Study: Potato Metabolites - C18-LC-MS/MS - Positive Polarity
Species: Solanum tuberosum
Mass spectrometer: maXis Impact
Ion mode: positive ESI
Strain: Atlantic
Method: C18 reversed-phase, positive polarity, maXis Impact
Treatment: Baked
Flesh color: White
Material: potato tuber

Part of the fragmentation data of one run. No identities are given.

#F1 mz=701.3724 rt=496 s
peak_list = [(104.112,69),(120.078,59),(132.088,40),(134.016,48),(146.984,105),(161.012,48),(166.064,44),(184.077,39),(190.985,46),(210.018,43),(225.140,39),(246.178,42),(262.085,40),(315.238,44),(360.190,43),(389.931,40),(427.876,44),(439.195,50),(536.807,38),(539.317,135),(541.325,42),(541.975,39),(594.787,39),(597.306,41),(622.104,43),(654.106,38),(699.427,49),(701.370,999)]

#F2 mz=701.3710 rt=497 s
peak_list = [(84.081,92),(102.054,152),(115.966,92),(120.084,95),(129.099,86),(187.081,81),(211.065,88),(211.143,88),(217.090,88),(237.000,117),(239.132,106),(252.097,86),(258.978,103),(352.261,112),(386.937,88),(390.988,84),(404.230,84),(411.241,95),(422.093,95),(439.987,110),(455.206,101),(458.930,125),(493.188,88),(539.322,200),(540.322,117),(619.384,125),(684.573,154),(701.370,999)]

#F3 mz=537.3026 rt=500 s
peak_list = [(79.054,35),(86.098,43),(131.004,41),(136.078,39),(138.070,26),(151.017,37),(151.112,28),(156.036,29),(168.146,26),(170.067,33),(184.073,50),(187.111,35),(191.122,26),(201.132,34),(203.048,53),(217.034,29),(227.105,33),(237.119,33),(240.104,32),(252.132,26),(259.079,84),(263.009,27),(265.139,27),(335.262,56),(346.219,37),(347.178,29),(507.263,26),(537.302,999)]

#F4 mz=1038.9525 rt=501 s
peak_list = [(104.107,135),(120.081,10),(184.073,263),(185.076,21),(258.112,13),(502.327,66),(503.328,21),(520.340,999),(521.342,292),(522.344,59),(534.360,11),(623.436,13)]

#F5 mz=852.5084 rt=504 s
peak_list = [(86.098,112),(104.104,159),(104.119,88),(121.110,88),(124.983,86),(129.109,86),(136.072,150),(136.991,88),(159.095,107),(177.101,168),(184.082,95),(198.123,88),(215.143,170),(216.063,95),(264.259,90),(294.099,112),(365.105,140),(457.257,86),(473.319,88),(520.335,105),(550.008,92),(640.724,99),(685.385,86),(713.713,99),(774.248,107),(808.246,97),(850.472,131),(852.506,999)]

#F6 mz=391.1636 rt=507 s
peak_list = [(77.988,115),(124.108,74),(149.030,106),(155.941,89),(163.011,171),(168.988,82),(189.014,74),(213.008,69),(216.984,82),(249.188,65),(255.954,65),(256.938,67),(261.136,111),(269.015,72),(277.126,119),(295.902,91),(299.989,74),(300.979,76),(313.152,104),(314.124,91),(316.125,65),(332.035,87),(335.194,65),(350.945,65),(352.152,67),(389.248,69),(391.165,999)]

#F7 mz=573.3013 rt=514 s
peak_list = [(84.081,95),(95.103,84),(98.979,109),(109.024,95),(124.934,84),(136.075,90),(155.011,122),(165.163,84),(181.087,88),(185.041,116),(196.105,84),(204.974,82),(240.154,88),(261.046,93),(268.983,99),(286.880,93),(304.962,109),(313.272,999),(314.275,286),(343.972,84),(356.231,93),(372.724,88),(391.152,160),(391.267,84),(392.167,101),(394.167,93),(512.772,99),(520.034,99)]

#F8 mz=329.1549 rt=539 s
peak_list = [(105.031,226),(122.112,111),(131.048,475),(132.052,60),(136.974,66),(147.089,66),(148.084,72),(149.056,101),(149.126,64),(154.007,77),(161.077,64),(162.988,75),(166.080,83),(170.963,77),(191.086,115),(209.095,999),(210.101,83),(211.117,67),(225.027,60),(227.084,67),(266.971,64),(286.153,66),(310.308,50),(310.354,93),(311.202,60)]

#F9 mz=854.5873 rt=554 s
peak_list = [(119.048,105),(121.065,135),(133.056,100),(133.084,227),(134.085,110),(135.080,97),(147.078,180),(149.104,130),(165.095,185),(167.029,110),(168.058,97),(173.101,107),(177.109,245),(247.205,155),(265.172,107),(291.231,320),(292.236,167),(299.198,102),(348.060,102),(525.115,105),(559.392,142),(567.794,112),(659.211,100),(690.892,130),(837.567,180),(839.485,102),(852.508,999),(854.581,320)]

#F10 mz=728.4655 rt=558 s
peak_list = [(86.095,78),(104.076,38),(136.075,36),(157.145,53),(169.091,54),(178.971,39),(181.081,36),(184.895,42),(185.049,38),(204.084,38),(207.109,42),(213.251,39),(217.142,36),(227.117,51),(284.863,46),(291.010,46),(306.847,42),(310.977,40),(331.183,47),(381.100,42),(392.200,94),(429.230,38),(541.229,40),(622.033,61),(623.038,40),(624.057,45),(636.573,40),(728.463,999)]

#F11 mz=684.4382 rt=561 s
peak_list = [(159.012,63),(211.114,67),(237.119,62),(249.923,52),(276.112,63),(287.141,51),(313.296,49),(323.904,51),(353.972,48),(356.982,77),(371.172,56),(372.159,72),(410.059,51),(443.066,53),(454.819,81),(477.984,109),(549.919,52),(567.908,55),(574.089,51),(619.408,49),(622.027,434),(623.028,59),(624.052,55),(625.838,64),(630.373,49),(647.329,49),(681.366,51),(684.434,999)]

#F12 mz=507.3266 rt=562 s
peak_list = [(111.041,27),(120.079,29),(128.044,32),(155.070,26),(162.058,38),(166.877,32),(171.060,26),(173.036,39),(186.087,60),(188.061,30),(189.074,30),(194.917,28),(196.963,28),(198.930,31),(225.149,26),(243.113,33),(244.959,26),(259.112,32),(271.159,27),(329.056,27),(345.021,28),(365.099,27),(371.922,30),(397.121,27),(420.325,30),(500.256,28),(505.329,37),(507.328,999)]

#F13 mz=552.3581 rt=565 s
peak_list = [(68.030,30),(95.045,33),(127.036,51),(129.100,37),(142.937,39),(155.065,32),(171.056,57),(184.073,53),(188.067,70),(197.952,31),(199.094,97),(200.098,46),(205.911,33),(215.085,41),(217.134,36),(229.097,30),(259.132,35),(287.143,60),(291.136,34),(295.201,30),(303.159,40),(337.130,44),(371.159,44),(425.212,39),(426.218,34),(507.155,33),(528.556,33),(552.359,999)]

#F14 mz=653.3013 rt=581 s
peak_list = [(109.101,89),(112.958,73),(132.083,70),(137.095,100),(144.070,66),(165.090,440),(166.093,96),(175.148,103),(185.141,73),(186.081,67),(311.046,89),(363.079,73),(381.108,67),(499.197,89),(500.209,129),(523.162,87),(540.183,183),(541.175,403),(542.179,117),(551.237,109),(552.248,171),(579.231,144),(594.777,81),(597.240,589),(598.237,123),(601.210,69),(607.285,87),(653.297,999)]

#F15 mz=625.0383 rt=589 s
peak_list = [(168.005,12),(269.937,11),(274.935,11),(287.946,27),(288.927,12),(289.945,22),(290.927,11),(291.938,12),(311.947,12),(331.953,23),(333.949,14),(351.958,18),(352.940,12),(393.970,43),(413.974,35),(415.973,27),(455.985,40),(457.983,10),(475.993,46),(477.989,63),(478.988,19),(520.009,10),(540.006,173),(541.008,54),(558.016,67),(559.018,15),(622.029,999),(623.031,395)]

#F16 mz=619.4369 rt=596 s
peak_list = [(269.935,42),(274.927,67),(287.945,65),(289.944,55),(290.928,44),(291.937,52),(309.952,43),(331.953,140),(333.950,55),(349.967,48),(351.961,73),(352.944,67),(353.956,46),(373.965,48),(393.970,203),(395.965,60),(413.976,126),(415.973,164),(455.986,203),(457.987,57),(475.994,208),(476.985,42),(477.989,392),(540.005,999),(541.005,84),(558.016,332),(559.018,61),(619.434,52)]

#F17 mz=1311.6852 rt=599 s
peak_list = [(128.076,78),(162.075,99),(169.060,51),(244.167,50),(261.037,287),(280.264,70),(299.268,66),(365.105,55),(421.884,55),(436.120,62),(437.070,93),(535.495,69),(552.499,999),(553.501,390),(555.516,51),(581.962,54),(598.135,131),(599.134,95),(600.152,64),(760.185,134),(761.189,88),(812.534,74),(988.547,64),(1149.651,276),(1150.632,122),(1151.629,71),(1179.560,49),(1311.682,193)]

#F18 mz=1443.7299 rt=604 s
peak_list = [(96.038,95),(117.070,89),(126.054,195),(162.077,553),(258.100,156),(276.114,106),(294.118,195),(306.124,126),(324.130,847),(456.169,999),(457.176,95),(552.498,563),(553.495,215),(554.109,89),(580.203,87),(598.134,147),(702.101,89),(760.179,130),(762.186,106),(829.783,97),(892.229,345),(892.400,87),(893.230,137),(894.245,128),(1312.705,143),(1339.999,89),(1380.057,95),(1443.721,397)]

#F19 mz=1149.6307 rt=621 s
peak_list = [(96.046,16),(102.056,13),(123.125,16),(137.128,12),(162.075,145),(163.077,29),(186.149,16),(245.227,14),(261.038,169),(262.039,34),(263.036,12),(280.263,29),(281.265,12),(298.274,43),(299.271,14),(338.105,18),(437.075,17),(534.488,30),(535.482,18),(552.497,999),(553.503,399),(554.504,133),(555.503,21),(598.136,155),(599.136,50),(600.140,16),(812.570,13),(1149.626,199)]

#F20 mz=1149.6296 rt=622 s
peak_list = [(109.035,13),(162.076,126),(163.082,30),(234.073,12),(261.037,131),(262.038,23),(262.254,15),(263.236,14),(272.260,12),(280.267,51),(298.275,41),(299.276,32),(314.271,27),(329.907,12),(338.107,13),(437.069,14),(534.482,39),(535.487,17),(551.118,11),(552.498,999),(553.500,409),(554.504,63),(598.136,113),(599.145,22),(600.144,13),(728.526,16),(970.582,13),(1149.630,163)]

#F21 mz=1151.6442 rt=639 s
peak_list = [(127.041,42),(162.080,83),(195.095,34),(261.035,183),(262.845,31),(282.276,75),(300.287,66),(310.091,31),(314.272,54),(338.120,62),(366.128,34),(398.089,36),(437.060,31),(459.055,46),(536.498,40),(553.490,36),(554.512,999),(554.671,33),(555.519,453),(556.511,95),(578.265,38),(598.130,147),(620.121,59),(621.121,32),(730.573,32),(986.270,36),(1010.391,37),(1151.645,177)]

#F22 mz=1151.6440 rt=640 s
peak_list = [(98.990,43),(109.031,43),(144.065,37),(162.079,135),(163.081,41),(261.038,149),(273.265,54),(282.276,66),(287.140,34),(300.286,102),(368.754,39),(537.512,42),(551.267,34),(552.416,34),(552.493,48),(553.508,56),(554.401,35),(554.515,999),(555.513,312),(555.606,44),(556.530,39),(572.528,34),(598.142,98),(599.141,59),(600.150,34),(620.126,51),(642.895,39),(1151.644,248)]

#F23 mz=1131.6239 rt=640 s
peak_list = [(133.104,84),(134.108,90),(144.068,78),(162.075,399),(245.236,222),(261.035,454),(262.253,363),(335.948,64),(338.109,80),(437.082,67),(516.475,337),(517.475,228),(518.044,69),(518.482,98),(534.488,999),(535.412,92),(535.490,269),(536.484,121),(539.090,70),(598.134,242),(599.130,72),(776.493,98),(935.931,66),(952.522,155),(953.533,119),(955.590,73),(999.313,86),(1131.619,326)]

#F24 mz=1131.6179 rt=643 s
peak_list = [(109.031,18),(162.076,277),(163.080,28),(245.227,32),(261.037,300),(262.253,255),(263.257,60),(272.259,21),(296.258,43),(338.109,20),(350.305,41),(437.069,42),(498.462,28),(516.477,461),(517.479,208),(518.483,40),(534.488,999),(535.491,372),(536.493,73),(598.138,222),(599.141,74),(776.506,81),(777.507,35),(952.537,110),(953.544,71),(954.540,18),(1113.608,22),(1131.623,247)]

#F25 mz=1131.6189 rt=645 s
peak_list = [(162.076,299),(163.076,26),(245.227,44),(261.039,304),(262.045,35),(262.254,286),(263.045,24),(263.255,62),(264.268,21),(274.254,21),(278.248,27),(292.266,21),(296.257,71),(437.066,46),(516.477,539),(517.478,306),(518.488,32),(534.487,999),(535.491,419),(536.495,80),(598.137,310),(599.142,66),(776.510,101),(777.517,36),(952.541,116),(953.547,59),(954.561,23),(1131.620,268)]

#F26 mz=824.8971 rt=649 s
peak_list = [(97.103,115),(103.040,106),(126.057,145),(138.053,491),(139.060,125),(156.066,107),(168.065,291),(173.046,102),(186.077,298),(204.086,592),(205.089,81),(206.085,93),(261.037,194),(262.249,122),(280.267,130),(281.267,100),(298.268,199),(298.895,83),(343.210,83),(366.140,247),(367.138,181),(401.213,85),(534.520,99),(544.217,79),(552.497,999),(553.498,372),(554.498,83),(801.302,86)]

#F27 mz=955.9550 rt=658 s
peak_list = [(109.066,21),(181.022,15),(239.049,36),(295.104,20),(337.021,39),(338.024,20),(351.172,18),(393.088,52),(469.115,32),(523.985,19),(525.175,190),(526.182,42),(527.182,23),(581.242,673),(582.243,238),(583.245,80),(585.363,15),(637.204,18),(637.303,999),(637.438,37),(637.477,19),(638.309,360),(639.311,83),(640.309,18),(641.297,21),(789.425,16),(951.586,24),(952.592,23)]

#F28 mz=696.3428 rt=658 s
peak_list = [(118.087,19),(147.116,28),(148.117,16),(189.160,20),(239.045,17),(260.994,16),(295.106,28),(337.019,72),(355.027,15),(393.084,109),(394.091,26),(469.108,18),(507.115,17),(525.179,159),(526.181,40),(527.193,22),(581.242,588),(581.349,19),(582.248,195),(583.256,44),(637.304,323),(638.306,126),(639.311,33),(640.310,17),(659.286,999),(660.288,37),(677.291,30),(677.384,17)]

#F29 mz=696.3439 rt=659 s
peak_list = [(119.094,51),(147.115,42),(204.880,46),(240.058,35),(337.030,49),(338.024,52),(393.087,97),(394.092,63),(438.249,46),(469.132,40),(505.066,43),(506.094,36),(525.178,73),(526.183,49),(581.242,386),(582.248,149),(583.249,52),(585.205,39),(585.426,36),(637.304,297),(638.308,69),(640.313,36),(659.287,999),(660.288,35),(663.988,35),(675.617,47),(677.292,102),(677.330,48)]

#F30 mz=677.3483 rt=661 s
peak_list = [(83.049,57),(104.066,57),(126.054,73),(138.055,250),(139.061,74),(144.064,51),(147.116,72),(168.067,71),(186.077,98),(204.088,66),(239.051,80),(240.058,57),(280.261,61),(298.272,85),(337.025,68),(393.089,164),(394.088,61),(469.125,77),(525.181,251),(526.189,98),(552.497,266),(553.500,107),(581.243,999),(582.245,381),(583.251,72),(637.306,591),(638.305,208),(639.314,59)]

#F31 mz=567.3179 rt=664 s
peak_list = [(94.065,57),(98.985,81),(104.070,100),(108.087,75),(109.029,77),(123.116,62),(126.053,113),(127.042,79),(144.068,94),(162.076,166),(163.082,56),(198.228,73),(248.241,91),(255.251,57),(261.036,125),(264.268,999),(265.270,221),(267.059,56),(267.306,55),(280.974,59),(282.280,94),(296.256,62),(310.309,65),(456.424,57),(500.493,83),(518.496,161),(519.497,104),(536.507,61)]

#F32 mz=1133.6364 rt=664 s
peak_list = [(162.076,269),(261.037,236),(264.268,322),(265.270,102),(272.261,95),(297.260,53),(338.110,51),(437.063,136),(518.324,57),(518.493,561),(519.497,289),(520.493,51),(534.473,58),(534.915,62),(535.508,63),(536.501,999),(537.507,443),(538.506,98),(598.135,296),(599.141,81),(600.150,70),(632.801,52),(778.521,109),(779.552,62),(954.558,207),(955.552,76),(970.540,55),(1133.631,228)]

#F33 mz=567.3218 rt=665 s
peak_list = [(85.032,73),(95.082,62),(96.047,156),(98.982,107),(115.039,85),(126.052,77),(133.099,73),(144.064,64),(162.078,159),(198.229,60),(236.960,64),(261.041,150),(263.299,57),(264.268,999),(265.006,56),(265.270,286),(272.267,58),(278.247,70),(281.294,95),(282.281,62),(296.244,83),(311.326,61),(365.108,82),(424.338,57),(500.475,61),(518.490,278),(519.506,161),(565.375,62)]

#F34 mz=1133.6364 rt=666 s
peak_list = [(162.076,182),(163.080,47),(215.052,49),(235.242,75),(247.242,64),(248.084,49),(261.039,367),(262.038,55),(264.270,362),(265.267,186),(272.260,75),(296.261,55),(338.104,53),(437.063,84),(518.493,527),(519.494,173),(520.494,93),(535.462,56),(536.502,999),(537.508,375),(538.510,134),(598.140,393),(599.133,72),(778.518,92),(779.528,79),(954.551,69),(955.547,58),(1133.637,261)]

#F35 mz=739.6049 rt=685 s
peak_list = [(95.085,96),(103.016,92),(113.024,90),(135.126,113),(149.058,82),(159.984,102),(162.068,63),(167.150,132),(174.016,79),(177.053,63),(177.119,75),(184.018,65),(184.073,67),(215.021,86),(227.102,77),(270.923,67),(279.174,84),(341.345,98),(381.244,90),(381.297,999),(382.302,368),(461.250,67),(481.274,71),(491.120,65),(535.137,67),(600.501,90),(706.196,90),(720.438,65)]

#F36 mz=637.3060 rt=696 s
peak_list = [(107.964,48),(142.994,43),(147.116,81),(189.167,77),(203.054,51),(242.870,58),(249.125,42),(260.986,67),(261.998,48),(284.819,59),(289.909,44),(307.110,55),(337.022,152),(363.173,68),(376.163,42),(391.082,67),(393.087,280),(394.086,56),(397.403,48),(420.721,62),(428.193,48),(445.752,40),(449.156,40),(581.255,42),(582.249,43),(621.999,42),(635.378,43),(637.304,999)]

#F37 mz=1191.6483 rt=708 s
peak_list = [(123.942,60),(138.057,136),(139.053,66),(168.075,76),(168.988,74),(186.078,62),(261.033,60),(262.246,60),(280.254,64),(298.278,147),(365.120,62),(518.796,72),(525.945,91),(531.582,62),(531.944,76),(534.492,93),(537.711,62),(552.498,999),(552.622,71),(553.500,295),(554.512,86),(556.522,60),(556.902,64),(570.500,74),(640.141,69),(728.538,79),(812.521,69),(1170.584,62)]

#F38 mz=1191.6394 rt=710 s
peak_list = [(98.060,107),(126.051,75),(138.055,116),(139.056,60),(150.126,55),(168.064,99),(186.078,55),(204.086,240),(207.097,65),(207.126,73),(261.040,58),(263.243,78),(280.275,97),(298.267,60),(337.108,58),(365.110,39),(437.073,75),(476.772,53),(519.349,68),(534.492,46),(552.243,95),(552.497,999),(553.496,317),(554.504,97),(736.753,60),(812.545,61),(970.550,44),(1022.909,56)]

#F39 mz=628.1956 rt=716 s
peak_list = [(147.063,105),(149.046,115),(167.056,96),(207.033,257),(223.064,913),(224.065,217),(225.044,405),(266.999,398),(281.052,200),(282.050,99),(285.011,543),(286.009,129),(287.010,129),(297.082,84),(299.061,634),(300.062,208),(301.084,91),(341.017,219),(343.010,123),(355.069,999),(355.121,145),(356.066,361),(357.070,280),(359.028,327),(371.098,293),(373.093,128),(429.077,115),(625.028,101)]

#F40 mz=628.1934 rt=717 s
peak_list = [(151.024,146),(153.007,123),(158.098,141),(223.065,646),(224.061,214),(225.045,565),(227.047,141),(241.091,118),(267.000,125),(281.052,162),(282.816,136),(283.051,217),(285.008,664),(287.001,178),(299.061,374),(301.063,199),(310.304,136),(339.287,110),(341.019,144),(341.113,125),(355.070,999),(356.072,518),(357.064,311),(359.025,170),(365.112,136),(373.133,125),(403.410,112),(541.000,128)]

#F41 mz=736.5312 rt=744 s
peak_list = [(120.967,16),(164.010,10),(184.074,8),(194.041,7),(209.076,8),(243.139,10),(279.243,7),(320.257,7),(377.425,11),(402.787,12),(435.817,7),(472.834,12),(482.309,17),(483.309,8),(505.307,8),(556.465,9),(574.170,7),(575.538,8),(616.484,8),(616.699,7),(618.636,7),(622.976,7),(624.158,8),(681.091,8),(695.446,8),(716.296,8),(723.081,7),(736.532,999)]
